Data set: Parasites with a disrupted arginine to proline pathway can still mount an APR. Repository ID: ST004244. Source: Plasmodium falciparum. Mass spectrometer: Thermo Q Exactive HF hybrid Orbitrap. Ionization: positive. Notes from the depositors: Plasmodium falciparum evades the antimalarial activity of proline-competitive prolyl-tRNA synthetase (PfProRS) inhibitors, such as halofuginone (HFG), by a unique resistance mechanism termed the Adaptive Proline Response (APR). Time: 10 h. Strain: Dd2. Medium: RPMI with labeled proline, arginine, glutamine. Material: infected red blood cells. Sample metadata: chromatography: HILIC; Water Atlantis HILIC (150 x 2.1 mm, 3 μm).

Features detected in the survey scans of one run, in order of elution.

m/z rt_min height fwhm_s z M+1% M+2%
100.075 5.74 2.9e6 2 - - -
704.521 5.74 1.7e6 3 1 40 9
702.505 5.74 4.4e5 4 1 45 -
74.096 5.74 4.0e5 1 - - -
158.027 5.74 1.8e6 4 - - -
374.341 5.74 4.5e5 4 1 27 -
689.493 5.75 4.3e5 3 - - -
688.489 5.76 1.0e6 3 - - -
339.288 5.77 7.0e5 3 1 23 -
692.521 5.77 6.7e5 3 1 46 11
686.474 5.77 6.1e5 3 1 40 -
197.173 5.77 5.0e5 4 - - -
74.096 5.77 4.4e5 1 - - -
300.289 5.78 1.5e6 4 1 17 -
118.065 5.78 8.4e5 2 - - -
788.542 5.79 2.1e6 5 1 45 -
662.474 5.79 6.7e5 3 1 42 -
158.027 5.79 1.9e6 2 - - -
199.188 5.79 7.2e5 13 - - -
141.000 5.79 7.0e5 8 - - -
74.096 5.80 5.6e5 3 - - -
124.087 5.81 2.6e6 2 - - -
790.558 5.81 9.8e5 5 1 49 8
786.526 5.81 8.5e5 5 - - -
369.427 5.81 5.7e5 6 1 13 -
784.510 5.81 4.0e5 6 - - -
100.075 5.81 3.3e6 6 - - -
182.985 5.81 2.2e6 1 1 7 19
124.087 5.81 2.8e6 2 - - -
141.958 5.81 2.4e6 1 1 3 5
98.512 5.81 1.1e6 1 - - -
110.020 5.81 9.8e5 1 - - -
172.956 5.81 6.6e5 1 - - -
368.424 5.83 2.0e6 6 - - -
358.367 5.83 3.1e6 5 1 23 3
762.526 5.83 8.8e5 4 1 49 7
74.096 5.83 5.3e5 2 - - -
286.310 5.83 4.2e5 6 1 22 -
299.161 5.83 3.9e5 3 1 16 -
196.169 5.84 3.8e6 8 - - -
732.552 5.84 2.4e6 3 1 48 11
730.537 5.84 7.4e5 3 1 44 -
158.027 5.85 2.2e6 4 1 7 -
244.263 5.85 1.2e6 2 - - -
124.087 5.85 2.6e6 4 - - -
216.085 5.85 1.2e6 14 - - -
118.065 5.85 8.7e5 6 - - -
141.000 5.85 7.9e5 6 - - -
195.088 5.85 5.3e5 14 - - -
242.284 5.86 8.1e5 4 1 19 -
102.128 5.87 4.0e5 8 1 9 -
244.263 5.87 1.8e6 1 1 17 -
172.133 5.87 7.2e5 7 - - -
74.096 5.87 5.4e5 2 - - -
340.393 5.87 4.9e5 5 1 26 -
100.076 5.88 3.3e6 2 - - -
158.027 5.88 1.8e6 2 - - -
330.336 5.88 4.4e5 8 1 21 -
388.253 5.88 6.7e5 5 1 20 -
195.088 5.88 5.6e5 3 - - -
376.356 5.89 1.3e6 12 1 28 4
197.173 5.89 5.5e5 6 - - -
100.075 5.90 3.4e6 2 - - -
258.279 5.91 2.4e6 5 1 16 -
74.096 5.91 5.6e5 3 - - -
348.289 5.91 5.2e5 7 1 22 -
158.027 5.92 1.7e6 2 1 8 -
196.169 5.92 3.9e6 5 - - -
112.050 5.92 5.1e5 4 - - -
102.128 5.92 4.1e5 3 - - -
330.299 5.93 7.7e5 7 1 20 -
304.284 5.93 5.7e5 16 1 20 -
312.362 5.93 9.9e5 4 - - -
300.325 5.94 9.7e5 7 1 20 -
302.305 5.95 1.7e6 8 1 21 -
141.000 5.95 6.7e5 2 - - -
158.027 5.95 2.0e6 4 1 5 -
186.221 5.95 2.0e6 1 - - -
334.273 5.96 1.9e6 7 1 23 4
634.406 5.96 4.7e5 4 1 33 -
163.133 5.96 4.1e5 22 - - -
196.169 5.97 4.0e6 3 - - -
130.159 5.97 2.6e6 1 - - -
172.133 5.97 7.3e5 13 - - -
102.128 5.97 3.9e5 2 - - -
74.096 5.97 5.5e5 4 - - -
194.154 5.97 4.2e5 31 - - -
202.216 5.98 7.6e5 8 1 14 -
100.075 5.98 3.9e6 8 - - -
118.065 5.98 7.8e5 1 - - -
284.330 6.01 1.1e6 5 - - -
74.096 6.01 5.6e5 3 - - -
195.088 6.01 5.6e5 19 - - -
158.027 6.01 2.1e6 4 - - -
141.000 6.01 7.7e5 7 - - -
272.294 6.02 1.6e6 6 - - -
608.391 6.02 8.2e5 4 1 38 9
361.292 6.02 4.4e5 12 - - -
196.169 6.02 4.0e6 6 - - -
163.133 6.02 4.7e5 17 - - -
112.050 6.05 3.1e6 2 - - -
360.289 6.05 1.9e6 12 - - -
244.263 6.05 1.3e6 5 1 17 -
188.152 6.05 4.0e5 4 1 13 -
74.096 6.06 5.7e5 2 - - -
768.550 6.07 7.9e5 3 1 53 12
558.318 6.08 1.4e6 3 1 32 6
746.568 6.08 1.1e6 3 1 40 10
390.336 6.08 5.3e5 6 1 27 -
202.216 6.08 4.5e5 6 - - -
124.087 6.08 2.5e6 5 - - -
74.096 6.08 5.7e5 1 - - -
487.178 6.10 3.3e6 3 1 19 3
554.287 6.10 6.0e5 3 1 34 -
266.074 6.11 3.0e6 6 1 11 -
556.302 6.11 7.6e5 3 1 34 -
509.160 6.11 6.5e5 3 - - -
141.000 6.12 6.8e5 2 - - -
100.075 6.12 3.6e6 4 - - -
530.287 6.12 3.5e6 3 1 29 5
124.087 6.12 2.2e6 4 - - -
197.173 6.12 5.5e5 14 - - -
432.279 6.12 5.1e5 4 1 20 -
74.096 6.12 6.6e5 4 - - -
216.085 6.13 1.1e6 3 - - -
118.065 6.13 8.2e5 5 - - -
196.169 6.14 4.1e6 4 - - -
508.303 6.14 8.9e5 3 1 26 6
194.154 6.14 4.3e5 8 - - -
187.225 6.15 2.7e6 3 - - -
100.076 6.16 3.4e6 2 - - -
226.159 6.16 7.2e5 6 1 17 -
124.087 6.17 2.4e6 4 - - -
172.133 6.17 5.6e5 6 - - -
228.268 6.17 4.1e5 6 - - -
197.173 6.17 4.7e5 1 - - -
158.027 6.18 2.1e6 6 - - -
365.104 6.19 5.9e5 7 - - -
100.076 6.19 3.7e6 1 - - -
194.154 6.19 4.4e5 2 - - -
100.075 6.21 3.6e6 2 - - -
250.079 6.21 1.4e6 4 1 11 -
362.304 6.21 2.6e6 13 1 25 -
332.257 6.21 2.3e6 8 1 22 -
455.188 6.22 3.8e6 3 1 18 2
228.097 6.22 1.4e6 4 1 9 -
102.128 6.22 4.5e5 3 - - -
74.096 6.22 6.8e5 4 - - -
113.054 6.22 5.1e5 3 - - -
362.268 6.23 5.0e5 7 1 27 -
158.027 6.23 2.1e6 1 - - -
118.065 6.24 7.7e5 5 - - -
144.982 6.24 2.5e6 2 - - -
124.087 6.24 2.2e6 3 - - -
170.081 6.25 4.9e5 2 - - -
144.982 6.26 3.6e6 2 1 5 44
195.088 6.26 5.3e5 2 - - -
299.305 6.27 5.1e5 3 1 17 -
100.076 6.28 3.5e6 2 - - -
172.133 6.28 5.4e5 27 - - -
127.073 6.28 4.6e5 2 - - -
100.075 6.30 3.6e6 2 - - -
170.081 6.30 8.1e5 3 1 9 -
216.085 6.30 1.0e6 2 - - -
127.073 6.32 7.9e5 1 1 4 -
102.128 6.32 4.6e5 6 - - -
196.169 6.32 4.0e6 11 - - -
235.180 6.32 2.5e6 6 1 15 -
170.081 6.32 8.2e5 1 - - -
124.087 6.33 2.2e6 6 - - -
348.252 6.33 9.8e5 11 1 21 3
127.073 6.33 7.2e5 2 1 4 -
74.096 6.33 7.0e5 4 - - -
195.088 6.33 5.8e5 2 - - -
100.075 6.33 3.6e6 4 - - -
194.154 6.33 4.3e5 9 - - -
158.027 6.34 1.9e6 2 - - -
118.065 6.34 6.6e5 1 - - -
216.085 6.35 1.2e6 8 - - -
118.065 6.35 7.9e5 5 - - -
144.982 6.36 2.1e6 6 - - -
236.114 6.36 6.4e5 19 1 13 -
195.088 6.37 5.5e5 3 - - -
502.292 6.37 4.5e5 3 1 29 -
163.133 6.37 4.7e5 22 - - -
165.113 6.37 4.4e5 11 - - -
364.284 6.37 5.1e5 8 - - -
244.227 6.37 4.4e5 7 - - -
100.075 6.38 3.6e6 3 - - -
130.159 6.38 2.5e6 3 1 9 -
187.225 6.38 2.1e6 1 - - -
453.343 6.38 4.2e5 4 1 26 -
251.175 6.39 4.9e5 6 1 13 -
334.273 6.40 3.2e6 12 1 22 2
364.320 6.41 2.0e6 8 1 24 3
195.088 6.44 5.1e5 5 - - -
143.118 6.44 4.4e5 3 - - -
158.027 6.45 1.7e6 1 1 7 -
100.076 6.46 3.4e6 3 - - -
143.118 6.46 4.5e5 1 - - -
